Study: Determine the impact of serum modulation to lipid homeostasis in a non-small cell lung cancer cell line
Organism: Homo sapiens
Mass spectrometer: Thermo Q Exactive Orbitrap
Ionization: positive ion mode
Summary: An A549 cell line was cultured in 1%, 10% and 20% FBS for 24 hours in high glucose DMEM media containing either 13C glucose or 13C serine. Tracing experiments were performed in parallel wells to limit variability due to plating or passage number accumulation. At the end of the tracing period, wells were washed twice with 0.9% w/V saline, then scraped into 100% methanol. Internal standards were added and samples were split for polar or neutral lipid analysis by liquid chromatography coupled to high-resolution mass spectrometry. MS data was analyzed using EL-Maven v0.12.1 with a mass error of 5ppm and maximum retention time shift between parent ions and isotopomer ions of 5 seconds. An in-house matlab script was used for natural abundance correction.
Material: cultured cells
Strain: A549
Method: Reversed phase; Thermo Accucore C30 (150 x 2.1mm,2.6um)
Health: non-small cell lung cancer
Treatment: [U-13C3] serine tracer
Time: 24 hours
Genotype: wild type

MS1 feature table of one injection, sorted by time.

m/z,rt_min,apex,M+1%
938.838,20.92,1.2e5,71
919.696,20.92,9.2e4,-
818.830,20.92,8.6e4,-
744.591,20.92,8.4e4,-
879.704,20.92,8.1e4,-
803.672,20.93,3.9e5,21
652.651,20.93,2.7e5,50
896.644,20.93,1.3e5,-
630.618,20.94,6.2e5,52
670.610,20.94,5.6e5,46
776.653,20.94,2.7e5,55
989.282,20.94,2.3e5,181
922.660,20.94,1.2e5,-
924.666,20.94,8.4e4,-
803.637,20.95,2.1e5,-
853.687,20.95,2.1e5,-
897.646,20.95,1.9e5,-
1230.365,20.95,1.5e5,115
906.672,20.95,1.2e5,82
864.688,20.95,1.1e5,-
905.668,20.95,8.9e4,-
778.801,20.96,2.0e5,46
878.699,20.96,1.4e5,-
654.602,20.96,1.2e5,61
838.183,20.96,1.1e5,-
839.186,20.96,9.7e4,-
1245.358,20.96,9.3e4,-
819.667,20.97,1.8e5,-
637.623,20.98,1.3e5,62
615.450,20.98,1.0e5,-
763.415,20.98,8.7e4,-
804.640,20.99,3.7e5,38
895.640,20.99,2.1e5,-
628.586,20.99,1.4e5,-
826.618,20.99,9.7e4,-
818.664,21.00,3.3e5,-
769.674,21.00,1.9e5,-
788.573,21.01,8.3e4,-
822.673,21.02,2.4e5,-
624.629,21.02,1.9e5,60
662.644,21.02,1.5e5,50
682.597,21.02,8.1e4,-
656.582,21.03,5.8e5,46
768.671,21.03,3.5e5,-
661.537,21.03,1.0e5,-
534.544,21.06,1.2e5,42
748.790,21.10,2.5e5,62
1026.292,21.11,1.8e5,200
895.698,21.11,1.7e5,-
826.713,21.11,1.2e5,61
650.635,21.12,7.0e5,39
688.621,21.12,3.7e5,59
823.677,21.12,1.4e5,-
731.764,21.12,8.2e4,-
690.627,21.13,5.0e5,35
533.541,21.13,3.3e5,-
556.530,21.14,5.4e5,35
618.618,21.14,2.3e5,46
621.628,21.14,2.1e5,37
561.486,21.14,1.6e5,44
572.560,21.14,1.3e5,44
584.562,21.14,1.1e5,-
908.791,21.14,8.7e4,-
636.629,21.15,5.8e5,45
638.636,21.15,3.6e5,38
894.694,21.15,2.8e5,-
1142.366,21.15,1.9e5,99
283.263,21.15,1.6e5,-
786.636,21.15,1.2e5,-
551.483,21.15,9.9e4,-
658.611,21.16,1.8e5,56
393.297,21.16,8.5e4,-
816.650,21.18,1.1e5,-
812.698,21.19,4.5e5,39
817.656,21.19,2.1e5,-
733.556,21.19,1.1e5,-
1304.383,21.19,1.1e5,121
685.435,21.20,9.3e4,-
1318.381,21.20,8.1e4,113
1308.381,21.21,9.1e4,-
581.633,21.22,8.6e4,-
856.723,21.23,3.3e5,57
820.726,21.23,3.0e5,-
1063.801,21.24,3.8e5,155
1063.301,21.24,1.8e5,-
878.704,21.24,1.3e5,66
517.509,21.24,1.2e5,-
694.634,21.25,3.5e5,53
884.710,21.25,2.0e5,-
634.650,21.25,1.6e5,48
1067.298,21.25,1.1e5,-
840.697,21.25,9.3e4,-
880.759,21.25,9.1e4,-
934.879,21.26,9.2e4,79
587.584,21.27,1.6e5,40
607.566,21.29,5.2e5,37
341.305,21.29,3.0e5,-
572.523,21.29,1.4e5,37
610.662,21.29,9.6e4,-
684.613,21.30,5.9e5,40
858.692,21.30,2.0e5,-
856.678,21.30,1.7e5,66
670.636,21.30,1.1e5,59
689.569,21.30,1.1e5,-
633.582,21.30,9.0e4,-
673.574,21.31,2.5e5,48
369.336,21.31,1.4e5,-
885.713,21.31,1.2e5,-
339.289,21.31,9.1e4,-
658.650,21.31,8.9e4,-
565.557,21.32,4.9e5,38
313.273,21.32,4.0e5,21
676.660,21.32,2.6e5,69
628.624,21.32,2.3e5,38
700.648,21.32,1.7e5,44
660.655,21.32,1.5e5,52
626.609,21.32,1.2e5,-
631.563,21.32,8.9e4,-
678.667,21.33,4.6e5,41
608.635,21.35,1.2e5,54
829.716,21.36,4.2e5,62
1100.311,21.37,1.9e5,206
1217.386,21.37,1.8e5,81
1379.402,21.37,1.4e5,89
720.649,21.37,1.2e5,-
1216.385,21.38,1.3e5,-
638.644,21.38,1.1e5,-
505.496,21.38,9.4e4,-
1378.402,21.38,9.3e4,-
842.736,21.40,1.9e5,46
1103.810,21.40,1.8e5,98
840.728,21.40,1.6e5,48
788.893,21.40,1.1e5,-
862.711,21.40,8.6e4,-
864.717,21.41,8.8e4,-
830.664,21.43,4.9e5,79
698.643,21.43,9.6e4,-
852.645,21.43,9.4e4,-
712.680,21.43,9.3e4,-
858.694,21.44,1.7e5,52
697.708,21.45,2.5e5,36
605.598,21.45,1.8e5,-
854.652,21.45,1.4e5,50
690.606,21.45,1.3e5,-
616.630,21.45,1.3e5,53
614.624,21.45,1.1e5,54
695.702,21.46,1.4e5,71
733.552,21.46,1.3e5,-
808.727,21.46,9.7e4,-
689.604,21.46,9.6e4,-
1324.271,21.46,8.9e4,107
572.307,21.46,8.7e4,-
688.600,21.46,8.1e4,-
820.848,21.47,1.4e5,59
453.239,21.48,8.7e4,-
1141.820,21.49,9.1e4,-
1137.320,21.50,1.8e5,207
882.685,21.50,1.1e5,-
854.699,21.51,1.1e5,-
880.679,21.53,1.1e5,77
591.564,21.53,9.0e4,-
737.572,21.54,1.9e5,43
702.594,21.55,2.4e5,30
554.551,21.55,1.2e5,-
800.715,21.55,1.0e5,-
737.551,21.56,4.4e5,43
716.622,21.57,2.2e5,48
757.649,21.57,1.1e5,-
676.661,21.58,1.4e5,64
1290.405,21.58,1.3e5,109
921.712,21.61,1.0e5,-
801.658,21.61,9.5e4,-
796.702,21.61,3.9e5,53
791.840,21.63,1.1e5,-
1174.329,21.64,1.6e5,192
586.540,21.64,1.0e5,-
676.647,21.65,1.4e5,38
652.661,21.66,2.7e5,-
653.664,21.66,2.5e5,-
790.837,21.67,1.9e5,-
1390.974,21.68,1.7e5,97
696.687,21.68,9.4e4,63
900.732,21.69,2.6e5,23
846.740,21.71,1.3e5,-
554.534,21.72,1.3e5,-
843.731,21.73,3.7e5,63
648.655,21.75,1.5e5,-
688.648,21.75,1.3e5,-
1211.337,21.75,1.2e5,202
664.659,21.76,2.6e5,68
531.525,21.76,1.4e5,-
666.667,21.77,3.7e5,38
686.641,21.77,9.5e4,66
1364.421,21.77,9.3e4,111
646.649,21.77,8.5e4,65
830.699,21.81,1.8e5,61
847.698,21.83,2.7e5,-
589.517,21.84,3.0e5,39
727.621,21.84,2.2e5,48
283.263,21.84,1.4e5,-
423.383,21.84,1.0e5,-
311.294,21.85,1.7e5,-
846.694,21.86,5.0e5,-
612.592,21.86,1.2e5,-
702.608,21.86,1.1e5,-
1248.347,21.87,1.2e5,180
922.725,21.88,2.9e5,61
561.573,21.88,2.1e5,-
538.509,21.89,8.3e4,-
940.739,21.90,5.0e5,71
717.600,21.90,1.2e5,-
971.708,21.91,1.0e5,-
945.692,21.91,9.1e4,-
712.644,21.93,6.3e5,47
562.577,21.93,9.3e4,-
738.660,21.93,8.5e4,-
968.762,21.94,2.1e5,-
670.634,21.96,2.2e5,50
675.589,21.96,1.0e5,-
666.676,21.97,9.6e4,-
887.688,21.98,4.8e5,62
903.662,21.98,9.5e4,-
910.765,21.98,9.2e4,72
636.665,21.99,2.8e5,49
611.597,21.99,9.2e4,-
992.770,22.00,1.7e5,81
904.665,22.00,8.7e4,-
1285.361,22.01,8.5e4,229
842.724,22.02,3.8e5,-
862.894,22.02,9.0e4,65
858.694,22.03,2.1e5,64
600.556,22.03,2.0e5,49
860.701,22.05,1.9e5,50
1392.987,22.05,1.3e5,76
680.682,22.07,6.5e5,38
661.669,22.07,1.1e5,-
701.660,22.07,8.3e4,-
679.679,22.08,2.5e5,-
702.664,22.08,2.1e5,41
660.665,22.08,1.2e5,-
700.657,22.08,1.1e5,-
678.676,22.09,3.4e5,-
662.672,22.09,1.9e5,44
545.540,22.09,8.8e4,-
942.754,22.12,5.0e5,69
916.739,22.12,1.1e5,83
736.679,22.13,1.1e5,-
1322.367,22.14,9.4e4,253
710.665,22.14,9.2e4,-
486.456,22.16,5.4e5,28
730.685,22.16,2.8e5,-
752.620,22.16,2.3e5,54
896.756,22.16,1.1e5,55
522.561,22.16,1.1e5,-
756.701,22.17,5.0e5,-
500.472,22.17,4.5e5,33
778.636,22.18,4.4e5,52
760.716,22.18,2.6e5,-
832.884,22.18,1.6e5,59
840.707,22.19,6.2e5,62
980.769,22.19,1.5e5,63
845.662,22.20,8.9e4,-
726.660,22.22,9.4e4,-
871.677,22.23,1.6e5,64
886.726,22.23,1.6e5,57
897.693,22.23,1.3e5,53
893.742,22.26,6.4e5,37
968.770,22.26,6.4e5,-
844.737,22.26,2.2e5,-
633.629,22.26,1.1e5,-
971.775,22.26,9.1e4,-
518.497,22.26,8.1e4,-
973.724,22.27,8.5e4,58
680.691,22.28,2.1e5,45
724.717,22.28,1.3e5,44
969.773,22.29,4.2e5,-
742.691,22.30,1.2e5,-
942.753,22.31,3.0e5,-
778.691,22.31,8.7e4,-
768.707,22.33,2.1e5,55
1020.801,22.35,1.3e5,78
1396.885,22.37,9.7e4,150
794.720,22.38,1.2e5,55
870.753,22.40,1.0e5,-
842.723,22.42,3.0e5,63
729.636,22.44,2.1e5,52
982.784,22.44,9.5e4,72
724.681,22.45,6.8e5,52
451.414,22.45,8.8e4,-
750.696,22.46,6.5e5,55
755.652,22.46,2.0e5,55
1015.714,22.47,1.3e5,79
999.739,22.48,4.5e5,52
745.707,22.48,3.4e5,48
926.757,22.48,1.6e5,-
854.722,22.49,9.2e4,-
880.739,22.50,2.6e5,57
973.725,22.51,4.6e5,68
989.698,22.51,1.7e5,68
582.563,22.51,1.3e5,-
767.695,22.52,3.4e5,-
533.528,22.52,1.1e5,-
610.595,22.52,8.3e4,-
906.754,22.53,2.6e5,66
797.662,22.53,1.4e5,59
918.754,22.54,4.4e5,66
745.631,22.54,1.5e5,51
617.547,22.54,1.5e5,47
771.646,22.54,1.2e5,-
927.761,22.54,1.2e5,-
820.734,22.54,1.0e5,-
766.691,22.56,6.1e5,-
311.294,22.56,1.5e5,-
868.739,22.57,5.6e5,68
819.726,22.57,2.8e5,-
694.706,22.57,9.9e4,59
782.722,22.59,8.8e4,59
730.639,22.60,9.8e4,-
559.557,22.60,9.3e4,-
932.769,22.61,9.8e4,-
866.780,22.62,8.7e4,-
698.665,22.63,6.2e5,46
818.723,22.63,5.2e5,-
703.620,22.63,2.1e5,48
425.399,22.63,1.1e5,-
628.587,22.64,1.4e5,41
846.753,22.67,1.2e5,63
950.729,22.71,8.5e4,-
1001.755,22.72,2.8e5,67
874.930,22.72,1.0e5,66
1025.836,22.72,9.5e4,-
391.284,22.73,8.7e4,-
975.740,22.74,3.9e5,65
875.729,22.74,3.3e5,-
991.714,22.74,1.4e5,70
949.724,22.74,1.3e5,-
550.556,22.74,1.0e5,-
1017.729,22.74,1.0e5,69
908.235,22.74,9.0e4,-
958.785,22.75,1.1e5,94
856.738,22.75,8.5e4,-
789.688,22.75,9.4e4,-
892.541,22.75,9.4e4,-
784.732,22.76,7.0e5,-
500.472,22.76,2.9e5,37
901.745,22.77,7.0e5,31
806.667,22.77,5.3e5,59
589.602,22.77,1.4e5,-
541.291,22.77,1.1e5,-
906.671,22.77,8.6e4,-
446.119,22.77,8.4e4,-
303.195,22.77,8.2e4,-
874.725,22.78,6.3e5,-
941.698,22.78,3.3e5,63
949.803,22.78,2.7e5,41
730.530,22.78,1.4e5,-
596.290,22.78,9.6e4,-
225.060,22.78,9.1e4,-
549.415,22.78,8.6e4,-
586.336,22.79,9.3e4,-
575.501,22.79,8.5e4,-
915.683,22.80,4.7e5,64
1100.274,22.80,1.0e5,-
876.732,22.80,1.0e5,-
523.471,22.80,8.3e4,-
908.747,22.81,4.7e5,65
806.722,22.81,3.7e5,-
901.646,22.81,1.9e5,73
219.195,22.81,1.5e5,-
549.487,22.81,1.3e5,-
873.693,22.82,6.2e5,64
780.707,22.82,2.8e5,59
889.667,22.82,2.0e5,62
329.157,22.82,1.0e5,-
1378.325,22.82,8.8e4,-
851.251,22.83,9.0e4,-
530.311,22.84,1.0e5,-
1050.847,22.84,8.2e4,-
845.741,22.85,3.0e5,-
754.691,22.85,2.6e5,58
631.192,22.85,8.3e4,-
807.725,22.86,1.9e5,31
1027.770,22.86,1.8e5,73
550.592,22.87,1.4e5,-
967.715,22.88,9.4e4,83
1001.755,22.89,3.5e5,60
951.739,22.89,2.9e5,78
984.800,22.89,1.0e5,94
822.754,22.90,1.4e5,67
1017.731,22.90,8.9e4,82
708.722,22.91,1.7e5,47
752.748,22.91,1.1e5,-
602.589,22.91,9.4e4,-
832.738,22.93,2.0e5,69
1250.301,22.95,9.1e4,-
770.723,22.96,5.0e5,48
738.697,22.96,8.3e4,-
712.681,23.00,1.0e5,-
271.205,23.00,9.7e4,-
573.569,23.03,8.5e4,-
